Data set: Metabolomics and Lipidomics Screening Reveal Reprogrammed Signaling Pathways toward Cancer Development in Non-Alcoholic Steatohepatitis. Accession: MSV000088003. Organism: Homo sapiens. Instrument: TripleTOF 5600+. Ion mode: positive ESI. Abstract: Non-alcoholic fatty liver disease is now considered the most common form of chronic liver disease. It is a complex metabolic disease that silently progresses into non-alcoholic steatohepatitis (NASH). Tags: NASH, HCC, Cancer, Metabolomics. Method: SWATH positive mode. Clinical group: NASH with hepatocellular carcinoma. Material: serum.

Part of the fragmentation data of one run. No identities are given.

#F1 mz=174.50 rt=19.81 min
mz | 73.062 | 81.068 | 102.089 | 135.043 | 149.021 | 150.022 | 158.096 | 158.152 | 162.114 | 163.039
abundance | 17 | 15 | 16 | 24 | 50 | 18 | 17 | 100 | 19 | 22

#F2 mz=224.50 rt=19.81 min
mz | 93.068 | 121.099 | 135.080 | 149.021 | 163.147 | 177.052 | 203.142 | 205.157 | 206.161 | 220.181
abundance | 26 | 17 | 18 | 100 | 18 | 18 | 16 | 93 | 18 | 27

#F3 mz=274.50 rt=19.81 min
mz | 57.069 | 74.096 | 149.023 | 150.026 | 205.086 | 256.297
abundance | 4 | 4 | 100 | 10 | 6 | 5

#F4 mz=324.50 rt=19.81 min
mz | 147.082 | 281.249 | 283.262 | 284.267 | 295.231 | 300.354 | 301.141 | 304.302 | 317.116 | 317.209
abundance | 61 | 69 | 86 | 44 | 67 | 100 | 65 | 68 | 66 | 45

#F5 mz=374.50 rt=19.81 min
mz | 133.098 | 149.023 | 227.126 | 319.265 | 329.245 | 331.261 | 349.279 | 358.365 | 370.291 | 371.302
abundance | 28 | 98 | 31 | 36 | 36 | 100 | 52 | 54 | 34 | 29

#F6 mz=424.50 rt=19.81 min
mz | 271.155 | 347.311 | 375.307 | 387.322 | 389.331 | 391.313 | 393.312 | 397.296 | 403.316 | 419.318
abundance | 69 | 65 | 57 | 69 | 85 | 100 | 59 | 98 | 76 | 66

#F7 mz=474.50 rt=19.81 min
mz | 223.168 | 427.319 | 429.332 | 431.347 | 441.318 | 445.325 | 447.342 | 461.319 | 463.338 | 465.352
abundance | 100 | 54 | 48 | 46 | 61 | 61 | 61 | 58 | 93 | 66

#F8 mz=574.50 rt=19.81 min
mz | 550.381 | 551.379 | 555.351 | 559.465 | 562.323 | 563.334 | 567.327 | 568.328 | 569.323 | 571.333
abundance | 59 | 65 | 31 | 35 | 100 | 47 | 100 | 48 | 35 | 61

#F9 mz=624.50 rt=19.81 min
mz | 184.073 | 355.069 | 610.179 | 611.179 | 611.363 | 612.357 | 613.346 | 615.430 | 617.428 | 622.442
abundance | 34 | 46 | 59 | 44 | 100 | 39 | 33 | 36 | 53 | 30

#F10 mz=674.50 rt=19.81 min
mz | 184.073 | 653.430 | 655.379 | 656.494 | 657.493 | 659.385 | 661.415 | 662.416 | 663.422 | 666.457
abundance | 100 | 15 | 27 | 66 | 27 | 11 | 15 | 12 | 15 | 13

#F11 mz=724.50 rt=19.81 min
mz | 184.073 | 654.424 | 701.401 | 703.574 | 704.575 | 713.495 | 714.500 | 715.497 | 717.547 | 722.498
abundance | 88 | 25 | 20 | 89 | 42 | 100 | 42 | 19 | 28 | 33

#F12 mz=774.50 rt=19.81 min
mz | 184.071 | 185.075 | 737.445 | 756.544 | 757.567 | 758.563 | 759.570 | 760.575 | 761.586 | 767.549
abundance | 42 | 4 | 6 | 5 | 4 | 100 | 51 | 19 | 4 | 4

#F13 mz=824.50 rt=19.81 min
mz | 184.074 | 804.547 | 805.541 | 806.570 | 807.569 | 808.576 | 809.589 | 820.530 | 821.529 | 822.541
abundance | 34 | 29 | 15 | 100 | 43 | 50 | 17 | 80 | 51 | 19

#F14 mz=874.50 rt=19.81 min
mz | 850.792 | 851.611 | 852.485 | 854.562 | 855.469 | 857.493 | 866.603 | 869.568 | 870.048 | 872.560
abundance | 72 | 70 | 62 | 69 | 61 | 69 | 79 | 100 | 61 | 63

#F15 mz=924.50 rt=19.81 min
mz | 515.247 | 901.161 | 902.555 | 903.534 | 906.222 | 909.539 | 912.592 | 914.093 | 919.565 | 922.498
abundance | 81 | 66 | 99 | 66 | 74 | 71 | 79 | 100 | 81 | 71

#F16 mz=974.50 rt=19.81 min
mz | 503.185 | 562.327 | 694.370 | 752.328 | 952.654 | 953.611 | 957.617 | 958.587 | 968.089 | 969.587
abundance | 45 | 50 | 50 | 50 | 50 | 100 | 66 | 75 | 50 | 44

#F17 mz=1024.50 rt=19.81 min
mz | 562.321 | 579.413 | 1001.590 | 1005.537 | 1009.592 | 1013.604 | 1015.553 | 1017.641 | 1018.629 | 1022.619
abundance | 90 | 55 | 100 | 59 | 60 | 65 | 67 | 56 | 86 | 71

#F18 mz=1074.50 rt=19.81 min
mz | 521.332 | 547.328 | 562.330 | 1056.604 | 1062.682 | 1063.637 | 1063.833 | 1069.569 | 1071.704 | 1072.656
abundance | 66 | 59 | 61 | 69 | 66 | 84 | 60 | 100 | 85 | 70

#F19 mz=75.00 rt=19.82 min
mz | 53.003 | 53.039 | 58.027 | 58.068 | 59.050 | 60.051 | 60.082 | 61.033 | 69.045 | 70.066
abundance | 18 | 8 | 7 | 7 | 100 | 12 | 7 | 14 | 20 | 5

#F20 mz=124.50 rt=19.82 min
mz | 58.064 | 59.048 | 59.071 | 65.038 | 72.079 | 73.063 | 107.063 | 114.090 | 118.085 | 121.029
abundance | 71 | 53 | 19 | 42 | 17 | 15 | 21 | 19 | 100 | 33

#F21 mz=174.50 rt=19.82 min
mz | 102.091 | 133.064 | 135.044 | 135.102 | 149.024 | 150.030 | 158.155 | 162.116 | 163.040 | 170.094
abundance | 19 | 16 | 27 | 18 | 64 | 19 | 100 | 16 | 16 | 24

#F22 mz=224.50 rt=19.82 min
mz | 93.068 | 95.083 | 119.088 | 128.062 | 145.102 | 149.023 | 163.147 | 177.051 | 205.158 | 220.182
abundance | 18 | 18 | 18 | 18 | 17 | 100 | 25 | 17 | 92 | 32

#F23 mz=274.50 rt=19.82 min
mz | 57.070 | 74.096 | 121.029 | 149.024 | 150.028 | 205.088 | 256.300
abundance | 4 | 5 | 3 | 100 | 14 | 6 | 5

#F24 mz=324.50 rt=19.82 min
mz | 147.079 | 265.251 | 281.246 | 283.261 | 300.353 | 301.140 | 304.299 | 317.112 | 317.213 | 321.244
abundance | 57 | 33 | 85 | 45 | 100 | 43 | 64 | 59 | 34 | 51

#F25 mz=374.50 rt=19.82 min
mz | 149.023 | 227.126 | 319.259 | 331.259 | 349.270 | 355.067 | 357.275 | 358.366 | 370.287 | 371.300
abundance | 87 | 46 | 45 | 100 | 36 | 48 | 45 | 57 | 35 | 35

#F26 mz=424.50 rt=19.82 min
mz | 271.151 | 387.325 | 389.336 | 391.302 | 397.293 | 403.316 | 405.325 | 415.296 | 419.309 | 421.319
abundance | 61 | 66 | 77 | 100 | 76 | 90 | 68 | 64 | 64 | 57

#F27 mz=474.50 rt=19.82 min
mz | 223.168 | 427.317 | 429.333 | 441.319 | 445.327 | 447.345 | 449.356 | 461.326 | 463.339 | 465.352
abundance | 100 | 39 | 54 | 51 | 53 | 53 | 44 | 42 | 76 | 70

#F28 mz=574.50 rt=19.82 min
mz | 550.384 | 551.388 | 555.359 | 557.382 | 559.470 | 562.326 | 563.322 | 567.329 | 568.326 | 571.338
abundance | 56 | 53 | 25 | 28 | 37 | 77 | 31 | 100 | 39 | 45

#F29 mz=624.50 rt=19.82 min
mz | 184.072 | 355.067 | 610.185 | 611.179 | 611.348 | 612.182 | 612.353 | 617.416 | 619.402 | 622.439
abundance | 36 | 44 | 64 | 47 | 100 | 39 | 56 | 46 | 35 | 43

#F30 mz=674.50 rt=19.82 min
mz | 184.072 | 653.441 | 655.379 | 656.492 | 657.376 | 657.494 | 659.385 | 661.427 | 663.428 | 666.457
abundance | 100 | 10 | 29 | 69 | 9 | 29 | 11 | 19 | 17 | 21
